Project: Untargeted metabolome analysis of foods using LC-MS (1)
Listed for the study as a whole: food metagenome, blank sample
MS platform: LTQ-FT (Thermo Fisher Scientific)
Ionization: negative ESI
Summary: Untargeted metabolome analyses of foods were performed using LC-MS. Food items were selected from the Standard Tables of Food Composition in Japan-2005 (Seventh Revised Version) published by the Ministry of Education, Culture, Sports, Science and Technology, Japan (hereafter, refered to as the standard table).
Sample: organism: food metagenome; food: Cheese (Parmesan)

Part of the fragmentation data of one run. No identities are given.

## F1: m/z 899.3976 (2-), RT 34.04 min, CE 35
mzs <- c(290.1817, 732.1317, 754.1115, 877.4702, 1217.4753, 1508.6061, 1509.6041)
intensities <- c(5, 10, 100, 4, 5, 25, 13)

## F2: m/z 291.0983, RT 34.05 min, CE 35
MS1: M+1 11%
mzs <- c(108.9738, 118.9592, 126.9330, 141.0235, 163.0082, 185.0879, 247.1140)
intensities <- c(5, 12, 54, 5, 5, 17, 100)

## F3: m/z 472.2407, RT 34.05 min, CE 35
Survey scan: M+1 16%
mzs <- c(197.1727, 224.0355, 241.1120, 259.2205, 454.2377, 455.3340)
intensities <- c(9, 8, 100, 4, 21, 21)

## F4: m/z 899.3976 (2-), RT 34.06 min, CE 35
mzs <- c(290.1998, 732.1899, 745.1830, 753.9857, 754.5897, 833.6013, 877.7579, 890.8323, 1217.5950, 1491.5854, 1492.6583, 1508.6251, 1509.6178, 1510.7128)
intensities <- c(9, 10, 6, 100, 77, 4, 12, 8, 5, 7, 5, 34, 24, 6)

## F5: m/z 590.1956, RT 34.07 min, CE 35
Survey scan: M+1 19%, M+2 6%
mzs <- c(259.1521, 330.1746)
intensities <- c(5, 100)

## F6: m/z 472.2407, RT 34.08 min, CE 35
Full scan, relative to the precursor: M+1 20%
mzs <- c(197.1486, 224.0953, 241.1300, 259.1998, 454.2695, 455.2710)
intensities <- c(9, 7, 100, 6, 20, 23)

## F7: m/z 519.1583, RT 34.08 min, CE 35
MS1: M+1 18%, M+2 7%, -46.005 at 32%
mzs <- c(259.1199, 369.2006)
intensities <- c(100, 6)

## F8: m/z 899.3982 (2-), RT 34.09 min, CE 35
mzs <- c(290.1866, 732.2509, 754.1588, 755.0229, 833.7208, 877.6697, 890.7798, 1508.6466, 1509.6160)
intensities <- c(5, 8, 100, 9, 4, 6, 7, 22, 14)

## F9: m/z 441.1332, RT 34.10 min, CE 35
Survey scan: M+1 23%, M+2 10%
mzs <- c(259.0336, 291.2170)
intensities <- c(100, 23)

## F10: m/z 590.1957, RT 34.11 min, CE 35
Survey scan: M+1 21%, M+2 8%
mzs <- c(259.1039, 330.1768)
intensities <- c(4, 100)

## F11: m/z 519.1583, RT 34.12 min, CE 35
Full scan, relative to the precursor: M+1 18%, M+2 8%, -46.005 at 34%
mzs <- c(259.0722, 369.1557)
intensities <- c(100, 7)

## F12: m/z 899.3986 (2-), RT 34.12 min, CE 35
mzs <- c(290.1843, 731.9838, 754.1928, 755.0323, 877.7369, 881.7800, 891.1396, 1217.6858, 1491.6359, 1508.6445, 1509.6350, 1510.5768)
intensities <- c(5, 5, 100, 11, 6, 4, 5, 5, 5, 25, 16, 5)

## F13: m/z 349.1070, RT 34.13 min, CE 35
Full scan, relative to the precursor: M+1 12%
mzs <- c(128.0056, 146.0695, 220.0823, 241.1224, 259.0759, 304.9810, 331.0953)
intensities <- c(34, 5, 100, 28, 22, 7, 9)

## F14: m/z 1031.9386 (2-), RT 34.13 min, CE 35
mzs <- c(886.6775, 899.6810, 1773.6849, 1774.7626)
intensities <- c(100, 14, 11, 7)

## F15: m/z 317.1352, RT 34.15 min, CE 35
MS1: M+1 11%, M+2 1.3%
mzs <- c(127.9455, 146.0685, 188.0623, 227.1252, 273.2585, 299.0674)
intensities <- c(64, 9, 100, 16, 12, 21)

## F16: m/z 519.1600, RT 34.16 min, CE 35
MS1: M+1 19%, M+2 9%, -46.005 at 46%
mzs <- c(259.0595, 369.1251)
intensities <- c(100, 11)

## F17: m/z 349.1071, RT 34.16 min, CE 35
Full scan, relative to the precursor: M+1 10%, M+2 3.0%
mzs <- c(127.9505, 220.0450, 241.0489, 259.0988, 305.1698, 331.1277)
intensities <- c(34, 100, 24, 22, 5, 9)

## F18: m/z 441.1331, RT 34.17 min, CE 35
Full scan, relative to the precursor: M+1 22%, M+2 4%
mzs <- c(259.1490, 291.1849)
intensities <- c(100, 25)

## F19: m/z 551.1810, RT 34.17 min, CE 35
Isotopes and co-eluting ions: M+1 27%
mzs <- c(259.1512, 291.1136, 369.1736, 401.0999, 454.4504, 533.2010)
intensities <- c(100, 74, 8, 13, 8, 4)

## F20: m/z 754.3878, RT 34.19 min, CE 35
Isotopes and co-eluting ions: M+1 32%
mzs <- c(719.5014, 736.4589)
intensities <- c(95, 100)

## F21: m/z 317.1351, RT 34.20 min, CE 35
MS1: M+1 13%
mzs <- c(127.9594, 145.9847, 188.0460, 200.0798, 227.0303, 273.1738, 299.0811)
intensities <- c(60, 7, 100, 5, 17, 11, 26)

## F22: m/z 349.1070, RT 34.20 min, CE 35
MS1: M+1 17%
mzs <- c(128.0303, 146.0403, 220.0338, 241.0614, 259.0642, 305.1517, 331.1170)
intensities <- c(42, 5, 100, 28, 26, 4, 12)

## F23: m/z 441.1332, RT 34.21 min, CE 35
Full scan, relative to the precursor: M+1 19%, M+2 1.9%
mzs <- c(259.0395, 291.1446, 423.3286)
intensities <- c(100, 22, 4)

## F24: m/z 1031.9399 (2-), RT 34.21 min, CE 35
mzs <- c(886.4429, 899.4700, 1010.0293, 1482.6167, 1773.7052)
intensities <- c(100, 14, 10, 4, 17)

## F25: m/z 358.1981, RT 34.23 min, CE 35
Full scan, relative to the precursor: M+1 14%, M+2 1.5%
mzs <- c(180.0416, 223.1664, 241.1304, 340.2352)
intensities <- c(12, 11, 9, 100)

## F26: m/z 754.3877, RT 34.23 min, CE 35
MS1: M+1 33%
mzs <- c(719.4578, 736.4171)
intensities <- c(94, 100)

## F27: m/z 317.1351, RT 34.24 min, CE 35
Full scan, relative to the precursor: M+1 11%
mzs <- c(128.0236, 146.1037, 188.1504, 199.9482, 227.1526, 273.2767, 299.1826)
intensities <- c(70, 7, 100, 10, 24, 11, 50)

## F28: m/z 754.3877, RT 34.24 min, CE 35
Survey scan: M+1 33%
mzs <- c(719.4612, 720.4715, 736.4647, 737.4472)
intensities <- c(53, 91, 73, 100)

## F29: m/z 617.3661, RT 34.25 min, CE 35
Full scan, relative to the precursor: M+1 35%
mzs <- c(233.1227, 243.1539, 277.2470, 390.3416, 511.4595, 573.4754, 599.5453)
intensities <- c(6, 6, 100, 5, 13, 21, 5)

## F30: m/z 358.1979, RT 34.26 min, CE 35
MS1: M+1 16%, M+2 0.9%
mzs <- c(180.1249, 223.1039, 241.0514, 340.2505)
intensities <- c(12, 11, 10, 100)

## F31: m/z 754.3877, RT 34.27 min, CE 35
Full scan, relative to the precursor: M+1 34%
mzs <- c(719.4675, 736.4572)
intensities <- c(89, 100)

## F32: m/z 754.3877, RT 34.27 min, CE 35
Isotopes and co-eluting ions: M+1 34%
mzs <- c(719.4786, 720.4478, 736.4644, 737.4163)
intensities <- c(67, 50, 100, 54)

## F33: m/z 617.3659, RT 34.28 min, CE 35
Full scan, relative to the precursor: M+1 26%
mzs <- c(233.2044, 277.1525, 346.3636, 390.3728, 489.3641, 511.3967, 573.5342, 599.4187)
intensities <- c(6, 100, 4, 7, 4, 10, 17, 7)

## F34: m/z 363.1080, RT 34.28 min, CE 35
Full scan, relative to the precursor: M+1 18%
mzs <- c(181.0154, 318.3532)
intensities <- c(100, 6)

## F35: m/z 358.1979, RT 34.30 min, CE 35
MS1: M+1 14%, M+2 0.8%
mzs <- c(180.0688, 223.1016, 241.1760, 340.2162)
intensities <- c(11, 12, 9, 100)

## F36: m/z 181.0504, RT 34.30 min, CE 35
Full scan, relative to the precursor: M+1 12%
mzs <- c(135.0541, 162.9381)
intensities <- c(12, 100)

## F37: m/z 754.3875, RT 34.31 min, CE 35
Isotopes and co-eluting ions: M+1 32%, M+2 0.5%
mzs <- c(719.4848, 720.4711, 736.5131, 737.4340)
intensities <- c(70, 71, 100, 79)

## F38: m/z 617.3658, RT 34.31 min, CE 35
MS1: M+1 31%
mzs <- c(233.1413, 243.2943, 277.1730, 390.2519, 489.4062, 511.5074, 573.5371, 599.2493)
intensities <- c(7, 6, 100, 7, 5, 9, 17, 7)

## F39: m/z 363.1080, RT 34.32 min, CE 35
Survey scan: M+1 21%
mzs <- c(180.9958, 318.3645)
intensities <- c(100, 6)

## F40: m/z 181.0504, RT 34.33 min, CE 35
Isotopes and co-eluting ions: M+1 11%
mzs <- c(134.9686, 162.9649)
intensities <- c(11, 100)

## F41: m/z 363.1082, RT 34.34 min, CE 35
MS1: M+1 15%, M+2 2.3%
mzs <- c(181.1063, 318.3058)
intensities <- c(100, 4)

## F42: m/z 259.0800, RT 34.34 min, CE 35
mzs <- c(116.0527, 128.0333, 167.0469, 211.0459, 215.0569, 241.1351)
intensities <- c(14, 7, 82, 69, 100, 52)

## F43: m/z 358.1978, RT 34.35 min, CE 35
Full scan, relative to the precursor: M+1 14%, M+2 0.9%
mzs <- c(180.1069, 223.1733, 224.0920, 241.1710, 340.2821, 341.2610)
intensities <- c(11, 11, 5, 10, 100, 17)

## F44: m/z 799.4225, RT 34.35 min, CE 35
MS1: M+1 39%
mzs <- c(281.1408, 380.4274, 435.2169, 617.2517, 617.9913, 684.4473, 689.2624, 738.4284, 755.4544, 763.4072, 764.3616, 780.5646, 781.4475, 782.4136)
intensities <- c(9, 11, 11, 100, 9, 11, 15, 8, 11, 9, 10, 26, 76, 14)

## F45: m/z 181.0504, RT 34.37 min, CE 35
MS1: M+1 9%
mzs <- c(135.0628, 162.9337)
intensities <- c(10, 100)

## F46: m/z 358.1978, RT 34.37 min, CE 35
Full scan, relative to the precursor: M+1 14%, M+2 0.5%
mzs <- c(180.1071, 223.1745, 224.0829, 241.1602, 340.2856, 341.2624)
intensities <- c(12, 11, 6, 9, 100, 17)

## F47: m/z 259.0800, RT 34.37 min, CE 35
mzs <- c(115.9116, 127.9860, 167.0494, 211.1470, 215.1409, 241.1301)
intensities <- c(26, 10, 98, 82, 100, 78)

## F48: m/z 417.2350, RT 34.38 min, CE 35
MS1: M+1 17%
mzs <- c(236.9810, 325.2250, 330.2427, 343.1222, 355.2890, 357.4104, 369.3549, 373.1483, 387.3492, 399.2244)
intensities <- c(5, 8, 31, 14, 6, 10, 14, 5, 100, 18)

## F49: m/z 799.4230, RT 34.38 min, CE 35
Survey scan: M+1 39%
mzs <- c(507.2641, 597.4655, 617.1996, 617.9783, 662.6237, 669.4958, 754.5833, 756.4678, 757.4285, 769.4762, 777.6744, 780.4289, 781.3449, 782.2903)
intensities <- c(14, 10, 100, 19, 9, 19, 12, 10, 21, 12, 10, 74, 87, 33)

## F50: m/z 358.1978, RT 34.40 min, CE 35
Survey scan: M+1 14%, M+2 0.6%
mzs <- c(180.1102, 223.1393, 224.1052, 241.1278, 340.2390, 341.3323)
intensities <- c(12, 10, 7, 10, 100, 39)

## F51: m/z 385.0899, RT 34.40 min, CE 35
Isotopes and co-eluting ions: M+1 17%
mzs <- c(134.9897, 162.9446, 181.0741, 203.1192, 309.0550, 335.0978)
intensities <- c(9, 9, 100, 14, 4, 5)

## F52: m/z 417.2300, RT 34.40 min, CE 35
mzs <- c(237.0900, 325.3818, 330.2709, 343.1047, 355.2746, 357.3701, 369.3608, 373.1155, 387.2840, 399.2525)
intensities <- c(5, 9, 34, 19, 7, 10, 13, 6, 100, 20)

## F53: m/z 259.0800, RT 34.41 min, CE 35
mzs <- c(115.9642, 126.9990, 127.9475, 141.9412, 167.1404, 170.0430, 211.0550, 215.0855, 241.0836)
intensities <- c(47, 6, 9, 5, 83, 4, 76, 100, 97)

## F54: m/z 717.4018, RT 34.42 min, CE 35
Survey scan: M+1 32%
mzs <- c(277.9806, 313.2599, 358.3427, 497.1953, 535.3019, 571.8603, 616.4325, 638.3537, 673.5585, 683.6175, 695.6373, 698.4507, 699.3690, 700.5389)
intensities <- c(7, 5, 100, 5, 15, 13, 5, 9, 9, 7, 7, 10, 11, 5)

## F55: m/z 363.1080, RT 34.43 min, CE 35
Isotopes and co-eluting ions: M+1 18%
mzs <- c(162.9278, 164.1453, 181.0999, 182.0508, 257.2114, 320.2617, 346.2222)
intensities <- c(9, 8, 82, 100, 5, 14, 17)

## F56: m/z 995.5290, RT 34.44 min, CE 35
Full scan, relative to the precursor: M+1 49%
mzs <- c(719.4224, 977.4835)
intensities <- c(13, 100)

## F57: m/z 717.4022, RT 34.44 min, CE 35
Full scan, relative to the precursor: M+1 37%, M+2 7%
mzs <- c(358.3232, 496.3734, 535.2163, 673.2360, 699.6585, 700.6354)
intensities <- c(100, 5, 12, 6, 5, 4)

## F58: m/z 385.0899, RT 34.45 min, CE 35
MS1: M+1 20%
mzs <- c(163.0466, 181.0070, 202.9800)
intensities <- c(12, 100, 19)

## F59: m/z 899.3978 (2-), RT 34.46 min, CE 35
mzs <- c(731.9990, 745.1406, 753.9285, 877.5006, 1217.5872, 1491.8165, 1508.5736)
intensities <- c(7, 4, 100, 7, 6, 6, 31)

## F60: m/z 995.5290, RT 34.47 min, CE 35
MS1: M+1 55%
mzs <- c(719.5064, 977.5116)
intensities <- c(16, 100)

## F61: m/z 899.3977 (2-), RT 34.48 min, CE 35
mzs <- c(290.2098, 731.9217, 753.9775, 877.4597, 1217.5448, 1491.6740, 1508.5214)
intensities <- c(5, 8, 100, 6, 7, 6, 39)

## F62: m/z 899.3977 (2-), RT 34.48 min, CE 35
mzs <- c(290.0755, 732.1839, 745.2003, 754.1354, 877.7159, 890.6768, 1217.6089, 1491.6647, 1508.6277, 1509.5846)
intensities <- c(4, 8, 4, 100, 8, 4, 5, 4, 23, 18)

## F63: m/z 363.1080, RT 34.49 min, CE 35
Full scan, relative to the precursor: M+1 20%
mzs <- c(163.9623, 181.0082, 182.0497, 318.9237, 320.1806, 345.6689, 346.3956)
intensities <- c(6, 98, 100, 7, 4, 5, 16)

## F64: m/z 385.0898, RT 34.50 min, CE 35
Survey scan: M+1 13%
mzs <- c(163.0357, 181.0006, 203.0804)
intensities <- c(14, 100, 17)

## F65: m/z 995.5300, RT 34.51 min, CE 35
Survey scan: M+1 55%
mzs <- c(719.4447, 977.4829)
intensities <- c(16, 100)

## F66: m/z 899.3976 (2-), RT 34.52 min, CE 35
mzs <- c(290.1905, 732.0313, 745.1509, 753.9745, 833.3909, 877.5076, 1217.5505, 1490.8507, 1491.7015, 1508.6063)
intensities <- c(6, 8, 5, 100, 5, 9, 7, 5, 7, 37)

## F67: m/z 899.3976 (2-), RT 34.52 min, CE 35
mzs <- c(290.1592, 732.1349, 754.1178, 877.4798, 890.8509, 1217.6671, 1491.7097, 1508.6168, 1509.6034)
intensities <- c(4, 11, 100, 7, 6, 6, 4, 24, 14)

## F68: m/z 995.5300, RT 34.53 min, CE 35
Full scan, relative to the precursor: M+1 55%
mzs <- c(639.5404, 719.4180, 720.4619, 977.5344, 978.5209)
intensities <- c(4, 12, 5, 100, 52)

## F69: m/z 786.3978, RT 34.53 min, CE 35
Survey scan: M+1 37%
mzs <- c(397.3652, 612.4022, 744.5058, 751.5419, 768.5944, 769.5601)
intensities <- c(8, 22, 13, 11, 24, 100)

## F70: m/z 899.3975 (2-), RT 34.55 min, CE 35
mzs <- c(290.1577, 732.1703, 754.1461, 877.7050, 1491.5016, 1508.6351, 1509.5842)
intensities <- c(5, 8, 100, 8, 6, 26, 14)

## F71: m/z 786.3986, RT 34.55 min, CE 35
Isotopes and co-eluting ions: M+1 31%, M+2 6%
mzs <- c(397.3530, 612.4006, 744.4587, 751.4965, 768.5132, 769.5650)
intensities <- c(8, 21, 12, 13, 20, 100)

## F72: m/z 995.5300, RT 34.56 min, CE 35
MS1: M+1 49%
mzs <- c(719.4620, 720.5145, 977.5272, 978.5232)
intensities <- c(11, 5, 100, 51)

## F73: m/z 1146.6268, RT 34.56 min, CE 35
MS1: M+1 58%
mzs <- c(449.2581, 583.4907, 660.4551, 743.5374, 753.5562, 787.4657, 804.4829, 805.5233, 864.5759, 881.5316, 971.5508, 1015.5309, 1128.6289, 1129.5571)
intensities <- c(11, 18, 12, 13, 17, 100, 43, 14, 20, 9, 43, 42, 52, 20)

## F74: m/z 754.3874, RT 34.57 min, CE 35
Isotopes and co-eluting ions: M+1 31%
mzs <- c(720.4238, 721.4451, 737.4437, 738.4258)
intensities <- c(84, 71, 100, 76)

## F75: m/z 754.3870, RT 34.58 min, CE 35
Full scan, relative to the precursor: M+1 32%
mzs <- c(720.6018, 721.4779, 737.6113, 738.4538)
intensities <- c(27, 100, 30, 96)

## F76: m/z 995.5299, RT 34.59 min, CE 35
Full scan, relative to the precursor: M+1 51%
mzs <- c(719.4810, 720.5266, 977.5355, 978.5242)
intensities <- c(10, 4, 100, 43)

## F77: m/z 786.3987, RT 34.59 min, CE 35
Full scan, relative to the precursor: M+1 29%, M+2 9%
mzs <- c(397.2997, 526.3976, 612.4969, 744.4880, 751.4543, 768.7006, 769.4567)
intensities <- c(9, 4, 21, 14, 14, 25, 100)

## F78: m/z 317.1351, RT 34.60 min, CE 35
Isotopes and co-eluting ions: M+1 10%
mzs <- c(127.9970, 200.0525, 227.1390, 299.1040)
intensities <- c(35, 22, 27, 100)

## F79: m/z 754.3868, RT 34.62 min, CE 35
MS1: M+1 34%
mzs <- c(719.4581, 736.4506)
intensities <- c(99, 100)

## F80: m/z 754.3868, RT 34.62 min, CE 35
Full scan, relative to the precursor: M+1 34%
mzs <- c(720.5953, 721.5389, 737.3495, 738.4218)
intensities <- c(29, 97, 29, 100)

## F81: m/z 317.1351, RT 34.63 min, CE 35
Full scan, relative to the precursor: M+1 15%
mzs <- c(127.9803, 200.0544, 227.0655, 299.1180)
intensities <- c(35, 26, 26, 100)

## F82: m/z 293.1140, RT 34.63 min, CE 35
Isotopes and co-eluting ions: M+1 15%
mzs <- c(127.9855, 164.0419, 257.1949, 275.0414)
intensities <- c(100, 4, 8, 91)

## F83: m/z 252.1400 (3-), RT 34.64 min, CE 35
mzs <- c(110.0176, 114.9221, 153.9943, 190.0900, 208.0680, 234.1277)
intensities <- c(7, 10, 100, 52, 19, 6)

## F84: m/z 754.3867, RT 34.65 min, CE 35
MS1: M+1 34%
mzs <- c(719.4398, 736.4197)
intensities <- c(97, 100)

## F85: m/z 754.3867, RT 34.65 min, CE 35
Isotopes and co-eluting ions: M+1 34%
mzs <- c(719.4891, 720.4781, 736.4518, 737.4225)
intensities <- c(84, 33, 100, 35)

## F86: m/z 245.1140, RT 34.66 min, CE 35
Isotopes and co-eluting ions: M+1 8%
mzs <- c(95.8939, 113.9920, 130.0359, 227.0507)
intensities <- c(8, 6, 4, 100)

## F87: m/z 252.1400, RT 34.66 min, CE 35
mzs <- c(109.9792, 114.9527, 154.0018, 190.0830, 208.1807, 234.1905)
intensities <- c(7, 11, 100, 58, 19, 7)

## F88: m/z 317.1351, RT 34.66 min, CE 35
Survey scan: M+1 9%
mzs <- c(128.0676, 199.9756, 227.1288, 299.1737)
intensities <- c(34, 21, 29, 100)

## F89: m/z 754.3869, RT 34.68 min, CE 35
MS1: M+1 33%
mzs <- c(719.4574, 736.4221)
intensities <- c(97, 100)

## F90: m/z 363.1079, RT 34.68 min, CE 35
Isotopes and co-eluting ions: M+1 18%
mzs <- c(180.9916)
intensities <- c(100)

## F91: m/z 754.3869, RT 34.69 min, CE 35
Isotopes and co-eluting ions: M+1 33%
mzs <- c(719.4958, 720.4511, 736.4863, 737.4084)
intensities <- c(80, 45, 100, 45)
